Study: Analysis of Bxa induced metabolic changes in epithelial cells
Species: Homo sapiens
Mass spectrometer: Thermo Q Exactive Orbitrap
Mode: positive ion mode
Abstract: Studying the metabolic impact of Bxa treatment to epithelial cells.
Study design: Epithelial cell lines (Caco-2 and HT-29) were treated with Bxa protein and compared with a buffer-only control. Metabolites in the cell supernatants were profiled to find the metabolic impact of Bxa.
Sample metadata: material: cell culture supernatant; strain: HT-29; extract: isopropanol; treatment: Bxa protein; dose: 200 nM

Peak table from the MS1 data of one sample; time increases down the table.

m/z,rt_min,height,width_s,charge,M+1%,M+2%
131.085,1.76,2.1e4,2,-,-,-
266.173,1.76,2.1e4,2,-,-,-
221.175,1.76,1.8e4,2,-,-,-
415.195,1.76,1.8e4,5,-,-,-
431.385,1.77,1.3e5,3,1,21,-
163.148,1.77,8.1e4,3,-,-,-
211.169,1.77,6.1e4,3,-,-,-
193.159,1.77,5.3e4,3,-,-,-
181.159,1.77,5.3e4,3,-,-,-
209.177,1.77,5.0e4,3,-,-,-
771.646,1.77,4.5e4,2,1,49,-
227.164,1.77,4.3e4,3,-,-,-
367.202,1.77,4.1e4,3,1,22,-
368.316,1.77,3.5e4,3,-,-,-
192.151,1.77,2.9e4,3,-,-,-
107.085,1.77,2.2e4,3,-,-,-
224.165,1.77,2.1e4,3,-,-,-
81.070,1.77,2.0e4,3,-,-,-
724.528,1.77,1.9e4,2,-,-,-
336.327,1.77,1.5e5,4,1,24,17
450.270,1.77,9.9e4,4,1,30,-
409.176,1.77,9.7e4,2,1,20,-
419.228,1.77,3.4e4,2,-,-,-
317.123,1.77,2.0e4,3,-,-,-
149.096,1.77,1.8e4,4,-,-,-
404.220,1.78,9.3e4,2,1,21,-
310.311,1.78,8.3e4,3,1,27,-
278.160,1.78,6.6e4,3,-,-,-
432.251,1.78,5.1e4,2,-,-,-
320.207,1.78,5.0e4,6,-,-,-
95.085,1.78,3.7e4,4,-,-,-
403.194,1.78,3.3e4,4,-,-,-
237.185,1.78,3.2e4,10,-,-,-
356.280,1.78,2.7e4,2,-,-,-
334.311,1.78,2.5e4,3,-,-,-
109.101,1.78,2.5e4,12,-,-,-
170.154,1.78,2.3e4,3,-,-,-
295.116,1.78,2.0e4,3,-,-,-
339.105,1.78,1.9e4,2,-,-,-
125.060,1.78,1.8e4,13,-,-,-
260.149,1.78,5.1e4,5,-,-,-
214.180,1.78,4.3e4,4,-,-,-
508.312,1.78,3.7e4,4,1,29,-
243.123,1.78,2.1e4,12,-,-,-
387.181,1.79,1.3e5,2,1,26,-
404.207,1.79,1.1e5,2,1,22,-
295.111,1.79,5.4e4,3,-,-,-
398.239,1.79,3.6e4,3,-,-,-
432.239,1.79,2.9e4,4,-,-,-
392.315,1.79,2.4e4,2,-,-,-
290.160,1.80,1.9e5,3,1,13,-
242.212,1.80,4.0e4,3,-,-,-
329.158,1.80,3.3e4,3,-,-,-
200.164,1.80,2.4e4,5,-,-,-
198.149,1.80,1.9e4,2,-,-,-
366.213,1.80,1.9e4,7,-,-,-
282.279,1.80,4.0e4,3,-,-,-
315.180,1.80,2.0e4,8,-,-,-
283.118,1.81,2.8e4,7,-,-,-
410.239,1.81,2.7e4,8,-,-,-
264.738,1.81,2.4e4,4,3,37,-
281.035,1.82,1.2e5,3,-,-,-
286.986,1.82,1.1e5,5,-,-,-
354.337,1.82,9.9e4,3,1,26,-
324.202,1.82,7.9e4,3,-,-,-
650.323,1.82,3.7e4,5,1,33,-
304.015,1.82,2.5e4,4,-,-,-
296.046,1.82,2.5e4,3,-,-,-
283.051,1.82,1.8e5,3,-,-,-
308.046,1.82,1.2e5,3,-,-,-
338.093,1.82,6.5e4,5,-,-,-
409.180,1.82,3.5e4,4,-,-,-
264.741,1.82,3.3e4,2,3,27,-
364.343,1.82,2.7e4,2,-,-,-
337.206,1.82,2.0e4,4,-,-,-
524.254,1.82,1.8e4,3,-,-,-
584.243,1.82,1.8e4,2,-,-,-
487.974,1.83,1.9e5,2,-,-,-
352.322,1.83,1.6e5,3,1,27,-
256.003,1.83,9.2e4,4,-,-,-
561.312,1.83,6.6e4,4,1,20,-
529.000,1.83,6.0e4,2,-,-,-
350.327,1.83,3.4e4,3,-,-,-
74.096,1.83,3.1e4,5,-,-,-
460.963,1.83,2.8e4,3,-,-,-
280.999,1.83,3.8e4,4,-,-,-
263.667,1.83,3.1e4,2,-,-,-
265.267,1.83,3.0e4,3,-,-,-
266.349,1.83,2.8e4,2,-,-,-
367.133,1.83,2.7e4,5,-,-,-
88.766,1.83,2.3e4,3,-,-,-
76.278,1.83,2.1e4,3,-,-,-
228.232,1.83,1.9e4,3,-,-,-
336.202,1.84,1.2e5,4,-,-,-
422.151,1.84,2.6e4,2,-,-,-
266.001,1.85,1.5e5,5,-,-,-
436.255,1.85,1.3e5,5,1,21,-
333.145,1.85,1.2e5,3,1,23,-
225.112,1.85,2.3e4,7,-,-,-
173.154,1.85,2.1e4,2,-,-,-
88.765,1.85,1.9e4,4,-,-,-
158.154,1.85,1.9e5,2,1,8,-
249.206,1.85,1.7e5,2,1,12,-
336.311,1.85,7.8e4,2,1,22,-
319.285,1.85,5.9e4,2,-,-,-
251.128,1.85,2.8e4,5,-,-,-
256.087,1.85,2.1e4,2,-,-,-
377.046,1.86,1.8e5,5,1,21,-
359.218,1.86,1.0e5,2,1,17,-
348.202,1.86,7.4e4,3,1,16,-
230.154,1.86,7.4e4,2,-,-,-
643.226,1.86,4.0e4,3,1,38,-
228.123,1.86,3.0e4,3,-,-,-
448.234,1.86,2.8e4,3,1,37,-
454.989,1.86,2.6e4,4,-,-,-
381.200,1.86,1.9e4,2,-,-,-
261.022,1.86,1.8e4,4,-,-,-
295.014,1.86,1.6e5,2,-,-,-
495.992,1.86,6.9e4,5,1,24,-
731.102,1.86,3.7e4,5,1,38,-
393.020,1.86,2.5e4,6,-,-,-
393.203,1.86,1.8e4,4,-,-,-
400.306,1.87,5.3e4,2,-,-,-
255.123,1.87,3.9e4,3,-,-,-
291.253,1.87,3.4e4,2,-,-,-
338.218,1.87,3.0e4,2,-,-,-
308.280,1.87,2.6e4,2,-,-,-
317.196,1.87,1.8e4,2,-,-,-
324.290,1.87,1.8e4,2,-,-,-
550.163,1.87,1.6e5,2,1,25,-
123.080,1.87,1.3e5,14,-,-,-
169.086,1.87,8.4e4,3,-,-,-
304.176,1.87,7.4e4,2,1,17,-
97.065,1.87,6.1e4,15,-,-,-
583.255,1.87,5.9e4,1,1,32,-
345.202,1.87,4.7e4,1,-,-,-
227.128,1.87,4.2e4,3,-,-,-
141.091,1.87,4.1e4,4,-,-,-
139.075,1.87,3.2e4,14,-,-,-
267.159,1.87,3.1e4,3,-,-,-
406.244,1.87,3.1e4,1,-,-,-
287.149,1.87,2.8e4,3,-,-,-
292.176,1.87,2.7e4,5,-,-,-
382.244,1.87,2.6e4,3,-,-,-
179.107,1.87,2.4e4,16,-,-,-
225.149,1.87,2.3e4,3,-,-,-
283.154,1.87,2.2e4,14,-,-,-
197.117,1.87,2.2e4,5,-,-,-
213.112,1.87,2.2e4,11,-,-,-
306.155,1.87,2.0e4,4,-,-,-
313.165,1.87,1.8e4,5,-,-,-
480.281,1.88,1.3e5,3,1,24,-
183.102,1.88,5.3e4,3,-,-,-
321.160,1.88,5.2e4,1,-,-,-
394.353,1.88,4.5e4,3,-,-,-
256.227,1.88,4.3e4,2,-,-,-
253.144,1.88,4.3e4,2,-,-,-
269.138,1.88,4.2e4,4,-,-,-
208.097,1.88,4.0e4,2,-,-,-
401.229,1.88,4.0e4,1,-,-,-
289.165,1.88,4.0e4,2,-,-,-
408.369,1.88,3.9e4,2,-,-,-
370.332,1.88,3.9e4,2,-,-,-
271.154,1.88,3.6e4,4,-,-,-
233.175,1.88,3.4e4,2,-,-,-
200.201,1.88,3.4e4,2,-,-,-
365.223,1.88,3.3e4,1,-,-,-
315.134,1.88,3.0e4,2,-,-,-
302.269,1.88,2.8e4,2,-,-,-
295.154,1.88,2.8e4,2,-,-,-
155.107,1.88,2.7e4,16,-,-,-
303.180,1.88,2.5e4,2,-,-,-
165.091,1.88,2.2e4,4,-,-,-
277.237,1.88,2.2e4,2,-,-,-
301.090,1.88,2.2e4,2,-,-,-
167.107,1.88,2.1e4,17,-,-,-
207.138,1.88,2.1e4,3,-,-,-
296.259,1.88,2.1e4,1,-,-,-
183.078,1.88,2.1e5,2,-,-,-
438.379,1.88,1.8e5,2,1,26,-
242.212,1.88,1.3e5,2,1,13,-
293.196,1.88,1.0e5,2,1,12,-
235.154,1.88,9.2e4,2,-,-,-
309.127,1.88,9.1e4,2,-,-,-
101.060,1.88,9.1e4,2,-,-,-
263.122,1.88,8.3e4,2,-,-,-
524.307,1.88,6.8e4,2,1,28,-
267.123,1.88,6.8e4,2,-,-,-
380.338,1.88,6.5e4,2,1,20,-
214.180,1.88,6.0e4,2,-,-,-
452.395,1.88,5.7e4,2,1,26,-
258.207,1.88,5.2e4,2,-,-,-
181.026,1.88,5.0e4,1,-,-,-
227.184,1.88,4.8e4,2,-,-,-
212.164,1.88,4.7e4,2,-,-,-
211.169,1.88,3.8e4,2,-,-,-
351.207,1.88,3.7e4,2,-,-,-
184.170,1.88,3.3e4,2,-,-,-
310.223,1.88,3.1e4,2,-,-,-
200.164,1.88,3.0e4,2,-,-,-
